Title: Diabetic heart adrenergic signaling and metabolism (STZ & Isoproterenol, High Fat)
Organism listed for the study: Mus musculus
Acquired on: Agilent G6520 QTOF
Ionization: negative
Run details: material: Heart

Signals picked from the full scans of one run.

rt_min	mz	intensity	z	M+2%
4.58	199.805	6.5e2	-	-
4.59	233.042	8.4e2	-	-
4.63	213.186	1.1e3	-	-
4.63	330.923	9.5e2	-	-
4.63	177.041	9.3e2	-	-
4.63	299.201	6.0e2	-	-
4.66	603.960	5.7e2	-	-
4.68	153.022	1.0e3	-	-
4.69	272.883	1.1e3	-	-
4.69	177.044	9.0e2	-	-
4.71	316.881	8.0e2	-	-
4.71	280.987	6.3e2	-	-
4.73	299.259	8.4e2	-	-
4.73	336.899	6.9e2	-	-
4.73	599.237	6.2e2	-	-
4.73	407.159	6.0e2	-	-
4.73	260.923	5.9e2	-	-
4.74	403.199	7.5e2	-	-
4.76	274.055	6.6e2	-	-
4.76	480.973	6.0e2	-	-
4.78	111.000	7.1e2	-	-
4.78	330.975	7.0e2	-	-
4.79	289.064	1.1e3	-	-
4.81	176.983	6.5e2	-	-
4.83	195.906	9.9e2	-	-
4.83	210.932	7.8e2	-	-
4.84	136.933	1.2e3	-	-
4.84	392.292	1.1e3	-	-
4.86	275.108	1.1e3	-	-
4.88	422.231	1.1e3	-	-
4.89	280.983	6.7e2	-	-
4.89	318.879	5.9e2	-	-
4.91	289.062	1.2e3	-	-
4.91	380.976	7.1e2	-	-
4.93	430.975	7.0e2	-	-
4.94	286.913	9.9e2	-	-
4.94	613.896	6.4e2	-	-
4.94	234.999	5.6e2	-	-
4.94	423.224	5.6e2	-	-
4.96	210.931	8.6e2	-	-
4.96	794.949	6.6e2	-	-
4.96	241.215	6.0e2	-	-
4.96	176.981	5.6e2	-	-
4.96	173.958	5.6e2	-	-
4.97	249.038	8.4e2	-	-
4.97	330.919	7.9e2	-	-
4.97	196.905	7.5e2	-	-
4.97	291.090	7.2e2	-	-
4.99	389.306	6.4e2	-	-
5.01	177.041	9.2e2	-	-
5.01	263.005	9.0e2	-	-
5.01	174.957	6.2e2	-	-
5.01	199.807	5.9e2	-	-
5.02	265.148	9.6e2	-	-
5.02	599.232	6.6e2	-	-
5.04	272.883	9.7e2	-	-
5.04	174.059	7.0e2	-	-
5.06	465.139	7.9e2	-	-
5.09	325.025	1.1e3	-	-
5.09	261.059	5.9e2	-	-
5.11	330.922	7.3e2	-	-
5.11	637.208	6.6e2	-	-
5.11	185.155	6.3e2	-	-
5.11	828.990	6.2e2	-	-
5.12	1112.979	9.5e2	-	-
5.12	233.924	5.7e2	-	-
5.14	227.203	8.2e2	-	-
5.16	991.951	1.1e3	-	-
5.16	389.310	7.0e2	-	-
5.16	367.242	7.0e2	-	-
5.16	613.900	6.4e2	-	-
5.16	132.868	5.9e2	-	-
5.17	257.924	8.3e2	-	-
5.17	111.001	6.1e2	-	-
5.17	636.211	5.8e2	-	-
5.17	700.498	5.6e2	-	-
5.19	1159.998	9.6e2	-	-
5.22	198.956	1.1e3	-	-
5.22	233.044	1.1e3	-	-
5.24	280.988	6.3e2	-	-
5.27	259.921	8.3e2	-	-
5.27	330.975	6.6e2	-	-
5.32	465.132	9.9e2	-	-
5.32	316.882	7.2e2	-	-
5.32	209.072	6.8e2	-	-
5.32	1015.991	5.7e2	-	-
5.34	116.073	5.8e2	-	-
5.34	293.177	5.7e2	-	-
5.36	198.953	7.6e2	-	-
5.37	367.244	9.4e2	-	-
5.39	180.992	8.4e2	-	-
5.39	636.206	6.4e2	-	-
5.41	291.092	8.1e2	-	-
5.44	120.039	8.6e2	-	-
5.46	392.291	8.0e2	-	-
5.47	139.006	7.0e2	-	-
5.47	311.168	6.1e2	-	-
5.47	210.931	6.0e2	-	-
5.49	162.840	7.6e2	-	-
5.52	230.987	7.9e2	-	-
5.54	389.310	7.5e2	-	-
5.54	130.993	5.7e2	-	-
5.56	249.039	6.9e2	-	-
5.57	102.976	1.1e3	-	-
5.57	465.140	7.7e2	-	-
5.57	599.238	7.0e2	-	-
5.59	227.201	6.9e2	-	-
5.60	233.042	9.3e2	-	-
5.60	260.920	5.7e2	-	-
5.62	316.878	7.8e2	-	-
5.64	845.619	7.3e2	-	-
5.65	312.909	8.8e2	-	-
5.65	325.031	8.5e2	-	-
5.67	315.252	9.9e2	-	-
5.67	176.984	6.9e2	-	-
5.69	870.622	1.1e3	1	-
5.69	603.961	7.4e2	-	-
5.69	94.926	7.0e2	-	-
5.70	177.042	1.0e3	-	-
5.70	336.898	6.4e2	-	-
5.70	199.807	5.8e2	-	-
5.70	868.605	5.8e2	-	-
5.70	280.986	5.7e2	-	-
5.72	176.896	1.1e3	-	-
5.72	256.235	8.0e2	-	-
5.72	284.268	7.6e2	-	-
5.72	828.649	7.2e2	1	-
5.74	315.256	9.2e2	-	-
5.74	442.139	9.1e2	-	-
5.75	198.954	9.0e2	-	-
5.75	316.882	7.8e2	-	-
5.75	824.982	5.8e2	-	-
5.77	173.958	6.0e2	-	-
5.79	392.291	1.0e3	-	-
5.79	329.284	6.8e2	-	-
5.79	407.159	5.8e2	-	-
5.80	286.909	8.8e2	-	-
5.80	196.906	7.8e2	-	-
5.80	599.241	6.7e2	-	-
5.82	291.091	6.5e2	-	-
5.82	889.961	6.5e2	-	-
5.84	174.059	7.2e2	-	-
5.85	111.000	6.6e2	-	-
5.89	316.883	7.0e2	-	-
5.89	134.973	5.6e2	-	-
5.90	406.160	1.2e3	-	-
5.90	210.930	7.5e2	-	-
5.90	599.233	7.4e2	-	-
5.92	325.029	1.0e3	-	-
5.95	281.249	7.8e2	-	-
5.95	647.465	6.1e2	-	-
5.97	274.054	6.4e2	-	-
5.99	241.217	6.0e2	-	-
6.00	249.033	8.7e2	-	-
6.00	332.270	7.1e2	-	-
6.02	162.840	8.0e2	-	-
6.02	120.035	6.8e2	-	-
6.02	173.957	6.5e2	-	-
6.02	345.094	6.4e2	-	-
6.04	289.127	7.8e2	-	-
6.04	180.992	6.9e2	-	-
6.04	176.984	6.1e2	-	-
6.05	193.055	6.7e2	-	-
6.07	636.217	6.0e2	-	-
6.07	152.939	5.7e2	-	-
6.07	325.184	5.6e2	-	-
6.09	316.881	9.9e2	-	-
6.09	233.045	9.2e2	-	-
6.09	691.973	6.3e2	-	-
6.09	637.212	5.8e2	-	-
6.10	256.236	8.3e2	-	-
6.10	291.096	6.3e2	-	-
6.10	274.055	5.8e2	-	-
6.12	198.956	9.4e2	-	-
6.14	232.999	1.2e3	-	-
6.14	195.908	7.9e2	-	-
6.17	176.981	6.8e2	-	-
6.17	444.134	6.6e2	-	-
6.20	674.485	8.0e2	-	-
6.22	291.091	8.5e2	-	-
6.22	289.120	6.1e2	-	-
6.22	332.274	5.6e2	-	-
6.23	111.000	6.6e2	-	-
6.25	257.925	1.0e3	-	-
6.28	249.036	8.4e2	-	-
6.28	330.922	7.8e2	-	-
6.28	345.090	7.0e2	-	-
6.30	286.912	9.6e2	-	-
6.30	674.482	7.5e2	-	-
6.30	389.308	7.2e2	-	-
6.30	724.499	5.7e2	-	-
6.32	613.901	6.2e2	-	-
6.33	465.127	7.6e2	-	-
6.33	599.236	7.0e2	-	-
6.33	844.947	5.9e2	-	-
6.35	291.096	8.5e2	-	-
6.35	249.040	7.3e2	-	-
6.35	227.203	6.3e2	-	-
6.40	389.311	7.4e2	-	-
6.40	180.992	6.9e2	-	-
6.40	274.052	6.5e2	-	-
6.42	275.107	1.2e3	-	-
6.42	265.148	8.2e2	-	-
6.42	120.039	8.0e2	-	-
6.43	196.904	7.8e2	-	-
6.45	367.244	9.5e2	-	-
6.45	177.044	8.9e2	-	-
6.45	230.988	6.5e2	-	-
6.47	176.983	7.9e2	-	-
6.47	281.249	7.2e2	-	-
6.48	316.879	7.4e2	-	-
6.48	700.504	5.8e2	-	-
6.50	289.060	1.2e3	-	-
6.52	193.056	7.1e2	-	-
6.52	647.461	6.5e2	-	-
6.55	314.903	5.6e2	-	-
6.57	465.142	9.6e2	-	-
6.58	389.306	6.5e2	-	-
6.60	711.941	1.1e3	-	-
6.60	877.948	6.4e2	-	-
6.62	336.900	6.9e2	-	-
6.62	603.965	5.7e2	-	-
6.63	230.984	6.9e2	-	-
6.65	637.208	6.3e2	1	-
6.65	444.135	5.6e2	-	-
6.70	233.042	1.2e3	-	-
6.70	198.955	8.3e2	-	-
6.70	265.028	6.3e2	-	-
6.70	345.091	6.1e2	-	-
6.72	152.939	6.4e2	-	-
6.73	392.295	1.0e3	-	-
6.75	284.268	8.9e2	-	-
6.75	281.249	6.1e2	-	-
6.78	160.842	7.8e2	-	-
6.78	256.236	7.6e2	-	-
6.78	171.135	6.9e2	-	-
6.80	330.977	8.9e2	-	-
6.80	130.994	7.7e2	-	-
6.80	193.053	7.5e2	-	-
6.82	249.037	8.4e2	-	-
6.82	111.000	5.8e2	-	-
6.83	265.149	7.4e2	-	-
6.83	691.980	7.1e2	-	-
6.83	329.095	6.4e2	-	-
6.85	249.041	9.1e2	-	-
6.87	177.039	9.0e2	-	-
6.87	280.986	5.8e2	-	-
6.88	325.027	9.7e2	-	-
6.88	265.146	6.9e2	-	-
6.90	1019.962	6.4e2	-	-
6.91	257.923	9.7e2	-	-
6.91	116.072	5.8e2	-	-
6.93	406.158	9.1e2	-	-
6.93	312.909	8.6e2	-	-
6.93	234.998	6.5e2	-	-
6.96	227.201	7.7e2	-	-
6.98	991.953	1.1e3	-	-
6.98	380.976	5.6e2	-	-
7.00	336.902	7.1e2	-	-
7.00	877.947	6.3e2	-	-
7.01	286.916	9.0e2	-	-
7.01	465.129	8.5e2	-	-
7.03	693.967	5.6e2	-	-
7.05	389.306	6.7e2	-	-
7.05	180.990	6.2e2	-	-
7.05	327.029	6.0e2	-	-
7.06	745.927	6.2e2	-	-
7.08	209.070	6.6e2	-	-
7.08	345.094	6.2e2	-	-
7.08	407.155	6.0e2	-	-
7.10	325.025	1.0e3	-	-
7.13	256.237	8.4e2	-	-
7.15	193.054	7.2e2	-	-
7.16	120.038	8.7e2	-	-
7.20	345.172	7.3e2	-	-
7.21	234.997	5.7e2	-	-
7.23	229.109	6.8e2	-	-
7.23	613.898	6.1e2	-	-
7.25	257.926	1.1e3	-	-
7.25	465.143	7.2e2	-	-
7.26	263.007	7.0e2	-	-
7.28	249.042	6.6e2	-	-
7.30	330.920	8.5e2	-	-
7.30	674.487	6.7e2	-	-
7.31	233.040	9.5e2	-	-
7.33	406.160	1.2e3	-	-
7.33	256.239	7.3e2	-	-
7.33	156.952	5.9e2	-	-
7.36	198.955	8.9e2	-	-
7.36	265.027	7.7e2	-	-
7.36	291.094	7.3e2	-	-
7.36	171.137	5.8e2	-	-
7.40	146.028	1.2e3	-	-
7.40	281.249	8.7e2	-	-
7.40	176.981	6.7e2	-	-
7.40	209.070	6.0e2	-	-
7.41	312.910	8.5e2	-	-
7.43	176.899	1.2e3	-	-
7.43	637.209	7.0e2	1	-
7.43	230.916	5.6e2	-	-
7.45	699.496	9.1e2	-	-
7.45	257.923	8.7e2	-	-
7.46	325.032	7.3e2	-	-
7.46	152.937	6.7e2	-	-
7.48	235.002	6.4e2	-	-
7.50	233.045	1.1e3	-	-
7.50	263.007	5.9e2	-	-
7.51	286.911	8.7e2	-	-
7.51	367.244	7.3e2	-	-
7.51	828.650	5.8e2	1	-
7.53	1159.991	1.1e3	-	-
7.53	195.906	1.0e3	-	-
7.53	215.091	8.5e2	-	-
7.53	193.053	7.4e2	-	-
7.54	274.052	6.9e2	-	-
7.56	280.985	6.7e2	-	-
7.56	180.992	6.2e2	-	-
7.59	210.931	9.1e2	-	-
7.59	284.271	7.4e2	-	-
7.61	177.042	1.1e3	-	-
7.61	392.293	1.0e3	-	-
7.61	325.027	9.6e2	-	-
7.61	259.922	9.0e2	-	-
7.61	674.483	7.8e2	-	-
7.63	442.136	1.1e3	-	-
7.63	332.269	6.0e2	-	-
7.63	210.934	5.9e2	-	-
7.64	336.898	6.2e2	-	-
7.68	871.626	6.4e2	-	-
7.71	691.978	6.8e2	-	-
7.71	430.976	6.1e2	-	-
7.71	330.975	5.7e2	-	-
7.76	174.060	7.4e2	-	-
7.76	116.077	6.6e2	-	-
7.78	157.123	8.8e2	-	-
7.78	241.217	6.6e2	-	-
7.78	571.493	6.2e2	-	-
7.78	265.031	5.8e2	-	-
7.81	171.138	8.5e2	-	-
7.81	465.137	8.3e2	-	-
7.83	176.984	6.6e2	-	-
7.84	249.041	8.2e2	-	-
7.84	263.009	6.2e2	-	-
7.86	272.883	9.6e2	-	-
7.86	138.939	6.1e2	-	-
7.86	234.998	5.9e2	-	-
7.86	171.101	5.8e2	-	-
7.86	889.963	5.7e2	-	-
7.88	316.884	7.0e2	-	-
7.88	844.947	6.3e2	-	-
7.91	196.905	8.7e2	-	-
7.91	389.309	6.3e2	-	-
7.91	603.961	5.8e2	-	-
7.93	176.898	1.2e3	-	-
7.96	345.089	8.5e2	-	-
7.96	180.990	6.1e2	-	-
7.98	235.001	7.8e2	-	-
7.98	465.136	7.5e2	-	-
7.98	202.056	6.7e2	-	-
7.99	1122.019	1.0e3	-	-
7.99	249.034	9.5e2	-	-
7.99	176.981	6.9e2	-	-
8.01	316.879	7.8e2	-	-
8.01	444.134	5.7e2	-	-
8.03	711.945	9.8e2	-	-
8.03	380.975	7.5e2	-	-
8.03	227.202	7.2e2	-	-
8.03	174.058	5.9e2	-	-
8.04	230.986	6.7e2	-	-
8.04	245.104	5.9e2	-	-
8.04	278.154	5.9e2	-	-
8.06	325.030	1.2e3	-	-
8.08	311.169	6.3e2	-	-
8.08	674.492	5.7e2	-	-
8.09	613.898	6.1e2	-	-
8.11	120.039	8.8e2	-	-
8.11	691.977	7.4e2	-	-
8.13	177.041	1.2e3	-	-
8.16	136.935	1.0e3	-	-
8.16	138.939	5.7e2	-	-
8.17	332.271	5.8e2	-	-
8.22	286.913	9.5e2	-	-
8.22	174.062	6.3e2	-	-
8.24	272.883	8.1e2	-	-
8.26	233.042	1.0e3	-	-
8.26	599.235	7.2e2	-	-
8.27	271.103	9.8e2	-	-
8.29	284.267	9.7e2	-	-
8.29	367.245	6.5e2	-	-
8.31	249.037	9.7e2	-	-
8.31	637.214	7.0e2	-	-
8.32	316.882	6.9e2	-	-
8.32	98.953	6.4e2	-	-
8.34	193.057	7.3e2	-	-
8.34	312.912	6.9e2	-	-
8.36	407.160	6.2e2	-	-
8.37	198.956	1.0e3	-	-
8.37	196.905	7.3e2	-	-
8.39	257.925	7.1e2	-	-
8.39	699.499	6.8e2	-	-
